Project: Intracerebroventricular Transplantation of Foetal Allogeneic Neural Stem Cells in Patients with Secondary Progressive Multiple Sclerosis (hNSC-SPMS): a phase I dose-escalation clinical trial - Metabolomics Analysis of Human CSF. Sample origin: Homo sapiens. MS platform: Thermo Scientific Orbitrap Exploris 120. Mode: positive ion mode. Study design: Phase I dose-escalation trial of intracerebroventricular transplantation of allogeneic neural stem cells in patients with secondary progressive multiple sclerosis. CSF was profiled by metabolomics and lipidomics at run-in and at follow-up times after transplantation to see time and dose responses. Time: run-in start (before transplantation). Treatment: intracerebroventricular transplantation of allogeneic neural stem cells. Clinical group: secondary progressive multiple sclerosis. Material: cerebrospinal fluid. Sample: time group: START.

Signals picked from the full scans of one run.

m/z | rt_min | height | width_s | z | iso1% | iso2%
135.0805 | 0.93 | 4.7e4 | 55 | - | - | -
120.0656 | 0.93 | 4.6e4 | 3 | - | - | -
261.0581 | 0.93 | 4.3e5 | 4 | 1 | 9 | -
114.0551 | 0.93 | 1.3e5 | 4 | - | - | -
132.0656 | 0.93 | 1.1e5 | 2 | - | - | -
154.0475 | 0.93 | 1.1e5 | 2 | - | - | -
115.0391 | 0.93 | 9.4e4 | 57 | - | - | -
203.0526 | 0.93 | 7.7e4 | 4 | - | - | -
480.1573 | 0.93 | 7.4e4 | 52 | - | - | -
86.0602 | 0.93 | 7.0e4 | 4 | - | - | -
556.1727 | 0.93 | 4.7e4 | 45 | 1 | 38 | -
170.0925 | 0.93 | 3.8e4 | 2 | - | - | -
223.0636 | 0.94 | 6.6e5 | 68 | - | - | -
99.0138 | 0.94 | 1.2e5 | 5 | - | - | -
87.0442 | 0.94 | 4.7e4 | 6 | - | - | -
205.0641 | 0.94 | 6.6e5 | 2 | 1 | 7 | -
181.0529 | 0.94 | 3.2e5 | 3 | - | - | -
108.5177 | 0.94 | 9.5e4 | 57 | - | - | -
280.5711 | 0.94 | 7.1e4 | 6 | - | - | -
360.3190 | 0.94 | 6.9e4 | 60 | - | - | -
279.5701 | 0.94 | 6.1e4 | 5 | - | - | -
99.0122 | 0.94 | 6.1e4 | 6 | - | - | -
280.0711 | 0.94 | 5.9e4 | 6 | - | - | -
221.0591 | 0.94 | 5.3e4 | 2 | - | - | -
429.0887 | 0.94 | 4.5e4 | 22 | - | - | -
279.0704 | 0.94 | 3.6e4 | 6 | - | - | -
305.0979 | 0.94 | 9.0e4 | 5 | - | - | -
229.0319 | 0.94 | 8.0e4 | 4 | - | - | -
281.5726 | 0.94 | 5.8e4 | 6 | - | - | -
191.0550 | 0.94 | 5.8e4 | 6 | - | - | -
213.0370 | 0.94 | 4.9e4 | 2 | - | - | -
327.0799 | 0.94 | 4.8e4 | 5 | - | - | -
126.9717 | 0.95 | 1.6e5 | 8 | - | - | -
84.0557 | 0.95 | 3.7e4 | 3 | - | - | -
186.0086 | 0.95 | 4.9e4 | 6 | - | - | -
110.5218 | 0.95 | 4.5e4 | 4 | - | - | -
173.9775 | 0.95 | 4.4e4 | 8 | - | - | -
284.2665 | 0.95 | 3.7e4 | 56 | - | - | -
99.0138 | 0.97 | 1.2e5 | 3 | - | - | -
170.9816 | 0.97 | 1.2e5 | 8 | - | - | -
142.9665 | 0.97 | 1.0e5 | 8 | - | - | -
214.0035 | 0.97 | 8.4e4 | 8 | - | - | -
190.9875 | 0.97 | 2.2e5 | 8 | - | - | -
129.0547 | 0.98 | 6.2e4 | 54 | - | - | -
110.5218 | 0.98 | 5.9e4 | 3 | - | - | -
71.0290 | 0.98 | 5.6e4 | 23 | - | - | -
155.0028 | 0.98 | 5.6e4 | 6 | - | - | -
120.0809 | 0.99 | 2.7e5 | 3 | 1 | 8 | -
90.0084 | 1.01 | 9.3e4 | 2 | - | - | -
112.5196 | 1.01 | 4.0e4 | 6 | - | - | -
101.0118 | 1.02 | 4.7e4 | 8 | - | - | -
91.5048 | 1.03 | 1.4e5 | 61 | - | - | -
448.2906 | 1.03 | 1.2e5 | 17 | - | - | -
374.0976 | 1.03 | 5.5e4 | 63 | - | - | -
669.1753 | 1.03 | 4.0e4 | 38 | - | - | -
119.5280 | 1.03 | 7.9e4 | 52 | - | - | -
389.1119 | 1.03 | 1.3e5 | 67 | - | - | -
90.0084 | 1.03 | 6.8e4 | 1 | - | - | -
466.1272 | 1.04 | 6.1e4 | 12 | - | - | -
174.9567 | 1.04 | 5.8e4 | 26 | - | - | -
90.0070 | 1.04 | 4.0e4 | 15 | - | - | -
88.0043 | 1.04 | 3.7e4 | 21 | - | - | -
281.0511 | 1.05 | 4.1e4 | 17 | - | - | -
99.0138 | 1.06 | 1.5e5 | 3 | - | - | -
244.9981 | 1.06 | 1.2e5 | 8 | - | - | -
173.0784 | 1.06 | 5.5e4 | 6 | - | - | -
257.1132 | 1.06 | 3.7e4 | 6 | - | - | -
341.3050 | 1.07 | 9.5e4 | 61 | - | - | -
203.9716 | 1.07 | 6.6e4 | 6 | - | - | -
110.5218 | 1.07 | 5.7e4 | 1 | - | - | -
83.5359 | 1.07 | 8.3e4 | 53 | - | - | -
168.0632 | 1.07 | 5.3e4 | 6 | - | - | -
100.0113 | 1.07 | 6.4e5 | 61 | 1 | 8 | -
218.1387 | 1.07 | 7.6e4 | 5 | - | - | -
78.9990 | 1.07 | 4.7e4 | 28 | - | - | -
221.9821 | 1.08 | 5.2e4 | 7 | - | - | -
116.9621 | 1.08 | 3.9e4 | 53 | - | - | -
110.5216 | 1.08 | 5.0e4 | 2 | - | - | -
90.0085 | 1.10 | 8.4e4 | 4 | - | - | -
83.0375 | 1.10 | 7.4e4 | 38 | - | - | -
110.5219 | 1.10 | 6.8e4 | 6 | - | - | -
153.0659 | 1.11 | 1.8e5 | 7 | - | - | -
464.1305 | 1.11 | 2.7e5 | 62 | - | - | -
73.5318 | 1.11 | 1.4e5 | 45 | - | - | -
233.9835 | 1.11 | 5.1e4 | 8 | - | - | -
90.5071 | 1.12 | 3.9e5 | 58 | - | - | -
176.0318 | 1.12 | 4.8e4 | 7 | - | - | -
194.0424 | 1.12 | 5.6e4 | 7 | - | - | -
250.0506 | 1.12 | 4.8e4 | 5 | - | - | -
217.9566 | 1.12 | 2.9e5 | 7 | - | - | -
129.0660 | 1.12 | 9.2e4 | 9 | - | - | -
233.9799 | 1.12 | 6.2e4 | 6 | - | - | -
222.9958 | 1.12 | 4.0e4 | 6 | - | - | -
234.9769 | 1.12 | 3.9e4 | 7 | - | - | -
167.0554 | 1.13 | 1.7e5 | 55 | - | - | -
209.9641 | 1.13 | 1.2e5 | 8 | - | - | -
189.9617 | 1.13 | 1.1e5 | 6 | - | - | -
204.0267 | 1.13 | 9.8e4 | 8 | - | - | -
207.9722 | 1.13 | 7.3e4 | 6 | - | - | -
230.9883 | 1.13 | 4.5e4 | 6 | - | - | -
204.9852 | 1.13 | 1.3e5 | 7 | - | - | -
99.0139 | 1.14 | 1.7e5 | 4 | - | - | -
250.9907 | 1.15 | 8.8e4 | 7 | - | - | -
230.9848 | 1.15 | 7.0e4 | 6 | - | - | -
116.0528 | 1.15 | 2.0e5 | 8 | - | - | -
467.8014 | 1.15 | 6.3e4 | 53 | - | - | -
112.5195 | 1.15 | 4.1e4 | 3 | - | - | -
91.0276 | 1.16 | 6.0e4 | 7 | - | - | -
99.0138 | 1.16 | 1.5e5 | 2 | - | - | -
554.1762 | 1.18 | 1.5e5 | 63 | - | - | -
99.0138 | 1.18 | 1.5e5 | 1 | - | - | -
629.1956 | 1.18 | 5.6e4 | 63 | - | - | -
182.9851 | 1.19 | 3.5e5 | 60 | - | - | -
70.0125 | 1.19 | 1.5e5 | 46 | - | - | -
485.8120 | 1.19 | 6.0e4 | 55 | - | - | -
131.9744 | 1.20 | 1.1e5 | 54 | - | - | -
81.5206 | 1.21 | 3.8e5 | 49 | - | - | -
88.0232 | 1.21 | 5.2e4 | 25 | - | - | -
112.5198 | 1.21 | 4.3e4 | 12 | - | - | -
110.5218 | 1.21 | 6.1e4 | 2 | - | - | -
100.5101 | 1.22 | 7.3e5 | 61 | - | - | -
90.0085 | 1.22 | 9.0e4 | 5 | - | - | -
244.9981 | 1.22 | 8.3e4 | 7 | - | - | -
465.1271 | 1.23 | 1.8e5 | 60 | - | - | -
99.0138 | 1.23 | 1.4e5 | 3 | - | - | -
125.9864 | 1.23 | 6.3e4 | 61 | - | - | -
155.0028 | 1.24 | 7.5e4 | 6 | - | - | -
98.0137 | 1.24 | 1.9e5 | 67 | - | - | -
99.0138 | 1.25 | 1.4e5 | 2 | - | - | -
101.5089 | 1.26 | 1.2e5 | 51 | - | - | -
91.0060 | 1.28 | 1.8e5 | 51 | - | - | -
110.5219 | 1.28 | 5.3e4 | 3 | - | - | -
299.0618 | 1.29 | 8.6e4 | 58 | - | - | -
333.2910 | 1.29 | 3.7e4 | 52 | - | - | -
234.9470 | 1.30 | 3.9e4 | 35 | - | - | -
90.0085 | 1.30 | 9.8e4 | 3 | - | - | -
99.0138 | 1.32 | 1.5e5 | 4 | - | - | -
341.2687 | 1.32 | 7.3e4 | 59 | - | - | -
199.1805 | 1.32 | 4.4e4 | 66 | - | - | -
555.1763 | 1.32 | 6.7e4 | 63 | - | - | -
448.1168 | 1.32 | 3.7e4 | 63 | - | - | -
99.5313 | 1.33 | 1.2e5 | 57 | - | - | -
176.0134 | 1.34 | 8.6e4 | 51 | - | - | -
255.3755 | 1.34 | 7.9e4 | 36 | - | - | -
120.0237 | 1.34 | 5.0e4 | 29 | - | - | -
101.0600 | 1.34 | 4.4e4 | 2 | - | - | -
266.8835 | 1.34 | 6.8e4 | 40 | - | - | -
292.3757 | 1.35 | 1.0e5 | 49 | - | - | -
130.9665 | 1.35 | 3.5e5 | 45 | - | - | -
156.9660 | 1.35 | 1.8e5 | 45 | - | - | -
96.9611 | 1.36 | 4.1e4 | 37 | - | - | -
171.9930 | 1.36 | 4.8e5 | 48 | - | - | -
367.1500 | 1.36 | 9.3e4 | 8 | - | - | -
158.0029 | 1.37 | 3.5e5 | 51 | - | - | -
112.5279 | 1.37 | 7.0e4 | 32 | - | - | -
99.0138 | 1.38 | 1.4e5 | 3 | - | - | -
262.0922 | 1.38 | 5.6e4 | 12 | - | - | -
148.9770 | 1.38 | 3.8e5 | 44 | - | - | -
391.0912 | 1.38 | 9.9e4 | 56 | - | - | -
90.0085 | 1.38 | 8.8e4 | 3 | - | - | -
110.5218 | 1.38 | 5.0e4 | 2 | - | - | -
120.5257 | 1.38 | 3.8e4 | 23 | - | - | -
84.0809 | 1.39 | 1.1e5 | 15 | - | - | -
239.2370 | 1.39 | 8.0e4 | 57 | - | - | -
148.0185 | 1.39 | 4.8e4 | 33 | - | - | -
109.5155 | 1.39 | 4.5e4 | 18 | - | - | -
143.0396 | 1.39 | 8.2e4 | 43 | - | - | -
112.5196 | 1.39 | 4.6e4 | 5 | - | - | -
99.0138 | 1.40 | 1.6e5 | 1 | - | - | -
113.5281 | 1.40 | 5.3e4 | 15 | - | - | -
117.0548 | 1.40 | 9.6e4 | 37 | - | - | -
101.0599 | 1.41 | 3.8e4 | 4 | - | - | -
87.0041 | 1.42 | 1.7e5 | 50 | - | - | -
90.0084 | 1.42 | 8.2e4 | 2 | - | - | -
174.9765 | 1.42 | 4.0e4 | 38 | - | - | -
99.0138 | 1.43 | 1.4e5 | 3 | - | - | -
87.0806 | 1.44 | 1.8e5 | 51 | - | - | -
110.5417 | 1.44 | 4.6e4 | 17 | - | - | -
79.0179 | 1.44 | 2.4e5 | 51 | - | - | -
628.1952 | 1.45 | 1.0e5 | 63 | - | - | -
257.2475 | 1.46 | 3.7e4 | 52 | - | - | -
90.0085 | 1.46 | 7.0e4 | 2 | - | - | -
184.9609 | 1.46 | 6.4e4 | 39 | - | - | -
110.5219 | 1.46 | 5.2e4 | 4 | - | - | -
186.9809 | 1.48 | 8.7e4 | 59 | - | - | -
89.0084 | 1.48 | 1.2e5 | 46 | - | - | -
90.0084 | 1.48 | 9.6e4 | 1 | - | - | -
281.2475 | 1.48 | 7.9e4 | 59 | - | - | -
178.9907 | 1.48 | 4.1e4 | 53 | - | - | -
120.0809 | 1.48 | 4.5e5 | 14 | 1 | 10 | -
114.9717 | 1.48 | 1.8e5 | 52 | - | - | -
200.9723 | 1.48 | 1.8e5 | 53 | - | - | -
101.0963 | 1.48 | 1.2e5 | 53 | - | - | -
154.9669 | 1.48 | 5.1e4 | 52 | - | - | -
99.0138 | 1.49 | 1.4e5 | 2 | - | - | -
130.0080 | 1.49 | 7.4e4 | 34 | - | - | -
90.0084 | 1.50 | 7.0e4 | 1 | - | - | -
90.0084 | 1.51 | 8.0e4 | 2 | - | - | -
110.5218 | 1.51 | 5.5e4 | 3 | - | - | -
99.0139 | 1.52 | 1.6e5 | 7 | - | - | -
167.9634 | 1.53 | 4.8e4 | 46 | - | - | -
259.4019 | 1.53 | 3.7e4 | 12 | - | - | -
117.9347 | 1.53 | 3.6e4 | 12 | - | - | -
125.0711 | 1.54 | 4.7e4 | 22 | - | - | -
100.0141 | 1.54 | 1.1e5 | 56 | - | - | -
159.9647 | 1.55 | 9.9e4 | 45 | - | - | -
149.0449 | 1.55 | 9.8e4 | 56 | - | - | -
236.9387 | 1.55 | 5.7e4 | 35 | - | - | -
177.9671 | 1.55 | 5.0e4 | 52 | - | - | -
110.5218 | 1.56 | 5.1e4 | 2 | - | - | -
90.0085 | 1.56 | 7.1e4 | 4 | - | - | -
159.9618 | 1.58 | 7.3e4 | 38 | - | - | -
176.9719 | 1.60 | 6.1e5 | 46 | - | - | -
100.0759 | 1.60 | 5.0e5 | 23 | - | - | -
90.0084 | 1.62 | 8.5e4 | 2 | - | - | -
441.1887 | 1.63 | 4.4e4 | 22 | - | - | -
128.9044 | 1.63 | 3.9e4 | 57 | - | - | -
99.0139 | 1.64 | 1.4e5 | 4 | - | - | -
163.9402 | 1.64 | 3.9e4 | 35 | - | - | -
110.5218 | 1.64 | 5.3e4 | 4 | - | - | -
131.9037 | 1.65 | 4.4e4 | 55 | - | - | -
298.0816 | 1.67 | 6.0e4 | 61 | - | - | -
90.0085 | 1.68 | 6.7e4 | 5 | - | - | -
156.0422 | 1.70 | 6.4e4 | 14 | - | - | -
110.5218 | 1.70 | 4.9e4 | 2 | - | - | -
103.0392 | 1.71 | 1.7e5 | 53 | - | - | -
204.9668 | 1.71 | 1.2e5 | 37 | - | - | -
283.1904 | 1.71 | 4.0e4 | 66 | - | - | -
303.8838 | 1.72 | 1.8e5 | 36 | - | - | -
194.1176 | 1.72 | 1.2e5 | 2 | - | - | -
187.9596 | 1.72 | 4.8e4 | 38 | - | - | -
247.1666 | 1.74 | 1.3e5 | 1 | - | - | -
252.0727 | 1.75 | 2.0e5 | 1 | - | - | -
275.8888 | 1.75 | 1.1e5 | 40 | - | - | -
406.0970 | 1.75 | 8.1e4 | 1 | - | - | -
166.0839 | 1.75 | 7.2e4 | 2 | - | - | -
144.1020 | 1.75 | 6.6e4 | 3 | - | - | -
173.0784 | 1.75 | 5.7e4 | 2 | - | - | -
169.0858 | 1.75 | 4.3e4 | 6 | - | - | -
242.0998 | 1.75 | 3.7e4 | 1 | - | - | -
220.1179 | 1.75 | 1.4e5 | 1 | - | - | -
90.0084 | 1.75 | 7.3e4 | 2 | - | - | -
110.5218 | 1.76 | 6.5e4 | 4 | - | - | -
219.1068 | 1.76 | 5.7e5 | 1 | - | - | -
232.1544 | 1.76 | 2.2e5 | 2 | 1 | 10 | -
166.0863 | 1.76 | 9.2e4 | 4 | - | - | -
217.1046 | 1.77 | 1.8e5 | 1 | - | - | -
173.1284 | 1.77 | 1.8e5 | 1 | - | - | -
195.1227 | 1.77 | 5.8e4 | 3 | - | - | -
192.1383 | 1.77 | 4.3e4 | 1 | - | - | -
247.1289 | 1.77 | 2.1e5 | 1 | - | - | -
155.1179 | 1.77 | 1.8e5 | 1 | - | - | -
174.1125 | 1.77 | 6.0e4 | 2 | - | - | -
229.1547 | 1.77 | 4.8e4 | 2 | - | - | -
157.0836 | 1.78 | 2.1e5 | 2 | - | - | -
136.1122 | 1.78 | 1.2e5 | 2 | - | - | -
110.5218 | 1.78 | 9.5e4 | 1 | - | - | -
258.2177 | 1.78 | 9.4e4 | 1 | - | - | -
259.0138 | 1.78 | 4.0e4 | 3 | - | - | -
261.1309 | 1.78 | 5.3e5 | 1 | - | - | -
239.1489 | 1.78 | 2.7e5 | 1 | - | - | -
146.1176 | 1.78 | 4.9e4 | 2 | - | - | -
126.0915 | 1.78 | 3.8e4 | 2 | - | - | -
194.1151 | 1.79 | 4.8e5 | 1 | - | - | -
170.1177 | 1.79 | 4.7e5 | 1 | - | - | -
880.6027 | 1.79 | 2.9e5 | 1 | - | - | -
152.1070 | 1.79 | 2.4e5 | 1 | - | - | -
137.0962 | 1.79 | 2.0e5 | 1 | - | - | -
155.1066 | 1.79 | 1.4e5 | 1 | - | - | -
405.2385 | 1.79 | 1.2e5 | 68 | - | - | -
192.0995 | 1.79 | 1.2e5 | 1 | - | - | -
169.0972 | 1.79 | 9.0e4 | 2 | - | - | -
183.1128 | 1.79 | 8.0e4 | 2 | - | - | -
249.0611 | 1.79 | 7.4e4 | 1 | - | - | -
754.8036 | 1.79 | 7.1e4 | 1 | - | - | -
257.1471 | 1.79 | 5.0e4 | 4 | - | - | -
147.9838 | 1.79 | 4.5e4 | 3 | - | - | -
140.0683 | 1.79 | 5.5e5 | 2 | - | - | -
329.1596 | 1.79 | 5.0e5 | 68 | 1 | 19 | -
261.1445 | 1.79 | 4.2e5 | 1 | - | - | -
159.0917 | 1.79 | 2.0e5 | 1 | - | - | -
190.9793 | 1.79 | 1.4e5 | 43 | - | - | -
146.0601 | 1.79 | 1.4e5 | 1 | - | - | -
149.9529 | 1.79 | 1.3e5 | 48 | - | - | -
174.0291 | 1.79 | 9.7e4 | 1 | - | - | -
213.1233 | 1.79 | 8.6e4 | 2 | - | - | -
151.9497 | 1.79 | 8.1e4 | 48 | - | - | -
206.0943 | 1.79 | 8.0e4 | 1 | - | - | -
112.5196 | 1.79 | 7.9e4 | 5 | - | - | -
117.9597 | 1.79 | 7.4e4 | 2 | - | - | -
227.9828 | 1.79 | 6.9e4 | 11 | - | - | -
344.2149 | 1.79 | 6.7e4 | 66 | - | - | -
506.9625 | 1.79 | 6.5e4 | 1 | - | - | -
171.1016 | 1.79 | 6.1e4 | 3 | - | - | -
365.1935 | 1.79 | 5.0e4 | 9 | - | - | -
235.2057 | 1.79 | 5.0e4 | 19 | - | - | -
148.9584 | 1.79 | 4.9e4 | 9 | - | - | -
109.1014 | 1.79 | 4.8e4 | 1 | - | - | -
153.0910 | 1.79 | 4.2e4 | 2 | - | - | -
297.9996 | 1.79 | 4.0e4 | 3 | - | - | -
158.1652 | 1.79 | 3.9e4 | 13 | - | - | -
143.0703 | 1.79 | 3.7e4 | 13 | - | - | -
113.9639 | 1.80 | 4.5e5 | 54 | - | - | -
199.9879 | 1.80 | 3.7e5 | 44 | - | - | -
305.1572 | 1.80 | 3.6e5 | 1 | - | - | -
154.9903 | 1.80 | 3.1e5 | 5 | - | - | -
182.0691 | 1.80 | 2.7e5 | 1 | - | - | -
169.1336 | 1.80 | 2.7e5 | 1 | - | - | -
203.0540 | 1.80 | 2.5e5 | 1 | - | - | -
244.1543 | 1.80 | 2.2e5 | 1 | - | - | -
300.2017 | 1.80 | 1.9e5 | 1 | - | - | -
223.9884 | 1.80 | 1.8e5 | 58 | - | - | -
283.1751 | 1.80 | 1.7e5 | 1 | - | - | -
121.9663 | 1.80 | 1.6e5 | 3 | - | - | -
114.0735 | 1.80 | 1.4e5 | 50 | - | - | -
209.1648 | 1.80 | 1.3e5 | 2 | - | - | -
115.9643 | 1.80 | 1.2e5 | 51 | - | - | -
195.9934 | 1.80 | 1.1e5 | 47 | - | - | -
143.0339 | 1.80 | 1.0e5 | 58 | - | - | -
102.1280 | 1.80 | 1.0e5 | 12 | - | - | -
126.0551 | 1.80 | 1.0e5 | 60 | - | - | -
83.0604 | 1.80 | 9.9e4 | 1 | - | - | -
171.1129 | 1.80 | 9.8e4 | 2 | - | - | -
123.9645 | 1.80 | 8.4e4 | 3 | - | - | -
157.9885 | 1.80 | 8.2e4 | 2 | - | - | -
115.0755 | 1.80 | 8.2e4 | 2 | - | - | -
163.0342 | 1.80 | 7.7e4 | 1 | - | - | -
155.0703 | 1.80 | 5.9e4 | 3 | - | - | -
169.0860 | 1.80 | 5.9e4 | 2 | - | - | -
87.0919 | 1.80 | 4.9e4 | 2 | - | - | -
173.0808 | 1.80 | 4.6e4 | 5 | - | - | -
103.9556 | 1.80 | 4.6e4 | 3 | - | - | -
634.1510 | 1.80 | 4.6e4 | 6 | - | - | -
630.1922 | 1.80 | 4.4e4 | 8 | - | - | -
147.0309 | 1.80 | 4.3e4 | 5 | - | - | -
157.0859 | 1.80 | 3.9e4 | 9 | - | - | -
90.9768 | 1.80 | 3.8e4 | 2 | - | - | -
180.1011 | 1.80 | 3.8e4 | 2 | - | - | -
101.1075 | 1.80 | 3.7e4 | 2 | - | - | -
745.1544 | 1.80 | 3.7e4 | 55 | - | - | -
193.0947 | 1.80 | 3.4e5 | 1 | - | - | -
295.1288 | 1.80 | 2.5e5 | 1 | - | - | -
158.1176 | 1.80 | 1.9e5 | 1 | - | - | -
158.0964 | 1.80 | 1.5e5 | 1 | - | - | -
559.1316 | 1.80 | 1.5e5 | 8 | 1 | 52 | 28
110.5219 | 1.80 | 1.4e5 | 2 | - | - | -
156.9907 | 1.80 | 1.0e5 | 6 | - | - | -
197.1284 | 1.80 | 9.7e4 | 1 | - | - | -
227.1252 | 1.80 | 8.3e4 | 2 | - | - | -
192.9762 | 1.80 | 7.8e4 | 29 | - | - | -
327.2013 | 1.80 | 7.4e4 | 1 | - | - | -
411.0938 | 1.80 | 5.3e4 | 5 | - | - | -
158.9860 | 1.80 | 4.2e4 | 6 | - | - | -
125.0962 | 1.80 | 3.9e4 | 1 | - | - | -
183.0991 | 1.80 | 4.7e5 | 1 | - | - | -
349.1833 | 1.80 | 2.3e5 | 1 | - | - | -
344.2280 | 1.80 | 2.1e5 | 1 | - | - | -
303.9994 | 1.80 | 1.5e5 | 1 | - | - | -
143.1067 | 1.80 | 1.2e5 | 1 | - | - | -
485.1128 | 1.80 | 1.1e5 | 9 | 1 | 29 | -
150.1278 | 1.80 | 1.1e5 | 1 | - | - | -
225.1096 | 1.80 | 7.7e4 | 2 | - | - | -
201.1101 | 1.80 | 4.7e4 | 2 | - | - | -
152.0706 | 1.80 | 4.7e4 | 7 | - | - | -
130.1591 | 1.81 | 7.4e5 | 2 | - | - | -
246.1700 | 1.81 | 4.8e5 | 1 | - | - | -
744.6811 | 1.81 | 2.3e5 | 1 | - | - | -
744.8623 | 1.81 | 1.2e5 | 1 | - | - | -
818.8472 | 1.81 | 1.2e5 | 1 | - | - | -
149.9560 | 1.81 | 2.9e5 | 21 | - | - | -
178.1120 | 1.81 | 1.0e5 | 1 | - | - | -
892.5800 | 1.82 | 3.7e5 | 1 | - | - | -
836.9183 | 1.82 | 3.3e5 | 1 | - | - | -
838.9180 | 1.82 | 3.2e5 | 1 | - | - | -
836.7937 | 1.82 | 2.9e5 | 1 | - | - | -
838.8553 | 1.82 | 2.2e5 | 1 | - | - | -
787.6893 | 1.82 | 2.1e5 | 1 | - | - | -
892.9801 | 1.82 | 1.3e5 | 1 | - | - | -
836.0442 | 1.82 | 3.5e5 | 1 | - | - | -
835.9814 | 1.82 | 2.8e5 | 1 | - | - | -
835.8571 | 1.82 | 2.7e5 | 1 | - | - | -
786.7475 | 1.82 | 2.1e5 | 1 | - | - | -
955.2637 | 1.82 | 2.0e5 | 1 | - | - | -
893.9791 | 1.82 | 2.0e5 | 1 | - | - | -
890.6478 | 1.82 | 1.5e5 | 1 | - | - | -
834.9196 | 1.82 | 1.4e5 | 1 | - | - | -
890.5137 | 1.82 | 1.4e5 | 1 | - | - | -
954.1204 | 1.82 | 1.4e5 | 1 | - | - | -
834.8582 | 1.82 | 1.3e5 | 1 | - | - | -
787.5708 | 1.82 | 1.2e5 | 1 | - | - | -
891.3135 | 1.82 | 1.2e5 | 1 | - | - | -
894.5108 | 1.82 | 1.0e5 | 1 | - | - | -
785.9228 | 1.82 | 9.0e4 | 2 | - | - | -
830.4799 | 1.82 | 4.8e4 | 1 | - | - | -
958.0482 | 1.82 | 4.7e4 | 1 | - | - | -
362.2222 | 1.84 | 2.5e5 | 1 | - | - | -
114.0915 | 1.84 | 3.3e5 | 1 | - | - | -
737.5090 | 1.84 | 1.0e5 | 1 | - | - | -
737.8421 | 1.84 | 6.7e4 | 2 | - | - | -
145.0496 | 1.84 | 4.3e5 | 10 | - | - | -
